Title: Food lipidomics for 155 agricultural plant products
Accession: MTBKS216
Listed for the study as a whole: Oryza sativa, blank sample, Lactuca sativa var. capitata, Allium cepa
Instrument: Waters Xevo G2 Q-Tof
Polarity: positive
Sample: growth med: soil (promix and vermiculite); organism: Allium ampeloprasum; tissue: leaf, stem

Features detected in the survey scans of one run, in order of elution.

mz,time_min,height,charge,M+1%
575.498,7.24,3.5e2,-,-
974.603,7.25,1.4e3,-,-
916.781,7.25,8.8e2,1,27
688.482,7.25,7.3e2,-,-
699.659,7.25,6.1e2,-,-
1443.012,7.25,5.9e2,-,-
784.570,7.25,5.9e2,-,-
931.768,7.25,5.2e2,-,-
885.568,7.25,3.9e2,-,-
792.558,7.25,3.9e2,-,-
879.725,7.25,3.7e2,-,-
1469.976,7.25,7.7e2,-,-
923.743,7.25,5.4e2,-,-
545.506,7.25,4.2e2,-,-
699.684,7.25,3.7e2,-,-
680.570,7.25,3.6e2,-,-
338.332,7.25,3.4e2,-,-
118.088,7.25,3.1e2,-,-
980.842,7.25,3.0e2,-,-
653.401,7.26,1.0e3,1,50
714.492,7.26,9.8e2,-,-
624.624,7.26,9.3e2,-,-
1007.855,7.26,6.3e2,-,-
878.724,7.26,3.2e2,-,-
893.530,7.26,1.2e3,-,-
880.715,7.26,1.1e3,1,70
968.830,7.26,1.1e3,-,-
190.957,7.26,6.7e2,-,-
863.628,7.26,5.0e2,-,-
1473.946,7.26,4.7e2,-,-
893.724,7.26,4.2e2,-,-
106.066,7.26,3.8e2,-,-
1009.846,7.26,3.3e2,-,-
562.538,7.27,4.3e2,-,-
1470.958,7.27,3.7e2,-,-
916.799,7.27,3.5e2,-,-
1471.896,7.27,3.3e2,-,-
981.282,7.27,1.4e3,-,-
840.707,7.27,1.3e3,1,63
1449.972,7.27,1.1e3,1,68
543.491,7.27,7.7e2,-,-
691.499,7.27,6.4e2,-,-
984.283,7.27,5.1e2,-,-
338.338,7.27,4.6e2,-,-
690.494,7.27,4.3e2,-,-
919.735,7.27,3.8e2,-,-
857.515,7.27,2.8e2,-,-
465.499,7.28,8.9e2,-,-
894.510,7.28,6.1e2,-,-
895.527,7.28,4.8e2,-,-
167.034,7.28,4.8e2,-,-
870.699,7.28,3.8e2,-,-
392.280,7.28,3.7e2,-,-
1462.972,7.28,3.3e2,-,-
611.623,7.28,1.3e3,-,-
595.489,7.28,9.2e2,-,-
948.777,7.28,7.4e2,-,-
1444.004,7.28,6.0e2,-,-
931.794,7.28,5.5e2,-,-
863.615,7.28,8.6e2,-,-
1443.031,7.28,8.6e2,-,-
983.268,7.28,7.6e2,-,-
903.765,7.28,4.2e2,-,-
844.609,7.28,3.4e2,-,-
888.776,7.29,1.3e3,-,-
759.572,7.29,9.1e2,-,-
980.274,7.29,8.8e2,-,-
983.282,7.29,4.6e2,-,-
1450.936,7.29,3.3e2,-,-
871.670,7.29,3.2e2,-,-
624.603,7.29,2.8e2,-,-
537.431,7.30,7.3e2,-,-
1471.944,7.30,6.1e2,-,-
783.571,7.30,5.7e2,-,-
780.548,7.30,3.8e2,-,-
635.638,7.30,2.9e2,-,-
1465.974,7.30,6.4e2,-,-
847.765,7.30,5.8e2,-,-
780.561,7.30,5.1e2,-,-
111.090,7.30,4.1e2,-,-
898.741,7.30,3.5e2,-,-
1473.962,7.30,3.5e2,-,-
847.799,7.30,2.8e2,-,-
873.569,7.31,5.0e2,-,-
679.544,7.31,4.4e2,-,-
637.631,7.31,4.0e2,-,-
894.733,7.31,3.4e2,-,-
902.788,7.31,9.3e2,1,44
890.761,7.31,8.2e2,-,-
714.501,7.31,8.0e2,-,-
170.125,7.31,7.2e2,-,-
907.522,7.31,6.2e2,-,-
1443.993,7.31,4.8e2,-,-
207.159,7.31,4.3e2,-,-
896.548,7.31,3.7e2,-,-
1445.028,7.31,3.2e2,-,-
695.458,7.31,3.0e2,-,-
1464.993,7.32,7.3e2,-,-
907.737,7.32,6.2e2,-,-
338.335,7.32,4.9e2,-,-
1008.882,7.32,3.0e2,-,-
716.521,7.32,2.9e2,-,-
844.593,7.32,2.9e2,-,-
241.203,7.32,2.7e2,-,-
391.284,7.32,1.4e3,-,-
907.757,7.32,7.7e2,-,-
279.152,7.32,4.8e2,-,-
612.549,7.32,3.6e2,-,-
1470.021,7.33,1.1e3,1,38
1442.996,7.33,6.2e2,-,-
766.643,7.33,5.7e2,-,-
653.404,7.33,4.4e2,-,-
780.536,7.33,4.1e2,-,-
171.150,7.33,4.0e2,-,-
540.467,7.33,3.9e2,1,51
892.538,7.33,3.5e2,-,-
781.554,7.33,3.2e2,-,-
1452.022,7.33,9.8e2,-,-
756.553,7.33,6.0e2,-,-
464.522,7.33,5.5e2,-,-
1466.014,7.33,4.3e2,-,-
767.635,7.33,3.2e2,-,-
542.486,7.33,3.1e2,-,-
757.545,7.33,3.1e2,-,-
782.566,7.34,1.3e3,-,-
1449.985,7.34,1.1e3,-,-
170.129,7.34,1.0e3,-,-
680.701,7.34,6.6e2,-,-
575.500,7.34,6.4e2,-,-
466.508,7.34,5.4e2,-,-
752.689,7.34,4.2e2,-,-
657.589,7.34,3.6e2,-,-
638.653,7.34,3.5e2,-,-
980.823,7.34,2.8e2,-,-
783.581,7.34,5.7e2,-,-
617.557,7.34,4.8e2,-,-
909.763,7.34,4.1e2,-,-
1471.923,7.34,3.7e2,-,-
908.512,7.34,3.2e2,-,-
904.780,7.34,2.9e2,-,-
534.422,7.34,8.6e2,-,-
1471.977,7.34,6.1e2,-,-
607.605,7.34,5.5e2,-,-
697.471,7.34,5.5e2,-,-
599.527,7.34,5.2e2,-,-
1447.992,7.34,3.1e2,-,-
338.344,7.35,8.3e2,-,-
466.500,7.35,5.5e2,-,-
1452.994,7.35,3.4e2,-,-
1447.938,7.35,3.3e2,-,-
868.659,7.36,4.6e2,-,-
1011.858,7.36,3.4e2,-,-
688.476,7.37,4.4e2,-,-
920.308,7.39,8.6e2,-,-
147.935,7.39,7.4e2,-,-
894.550,7.39,5.4e2,-,-
1451.013,7.39,4.6e2,-,-
790.689,7.39,3.9e2,-,-
913.663,7.40,5.9e2,-,-
816.692,7.40,5.9e2,1,60
780.562,7.40,5.9e2,-,-
1007.866,7.40,4.2e2,-,-
652.564,7.40,3.6e2,-,-
760.580,7.40,3.0e2,-,-
170.127,7.42,8.2e2,-,-
906.746,7.42,8.0e2,1,66
894.522,7.42,7.4e2,-,-
671.597,7.42,5.1e2,-,-
895.541,7.42,5.0e2,-,-
1022.826,7.42,4.9e2,-,-
392.283,7.42,3.2e2,-,-
920.757,7.43,9.8e2,-,-
690.481,7.43,5.3e2,-,-
1184.936,7.43,5.0e2,-,-
907.767,7.43,3.3e2,-,-
645.338,7.45,7.4e2,-,-
392.295,7.45,7.4e2,-,-
188.960,7.45,7.2e2,-,-
1009.810,7.45,7.1e2,-,-
1025.822,7.45,6.6e2,-,-
778.680,7.45,5.4e2,-,-
1471.037,7.45,4.4e2,-,-
1024.845,7.45,4.2e2,-,-
611.548,7.46,1.0e3,-,-
149.025,7.46,7.8e2,-,-
759.584,7.46,7.4e2,-,-
643.347,7.46,4.4e2,-,-
1182.769,7.46,4.2e2,-,-
1010.881,7.46,4.1e2,-,-
704.651,7.46,3.5e2,-,-
1010.833,7.48,1.0e3,-,-
928.793,7.48,9.2e2,-,-
854.684,7.48,5.8e2,-,-
639.643,7.48,4.7e2,-,-
1451.984,7.48,4.5e2,-,-
929.779,7.48,4.3e2,-,-
1448.956,7.48,3.8e2,-,-
338.349,7.48,3.0e2,-,-
768.699,7.48,2.8e2,-,-
679.570,7.49,1.1e3,-,-
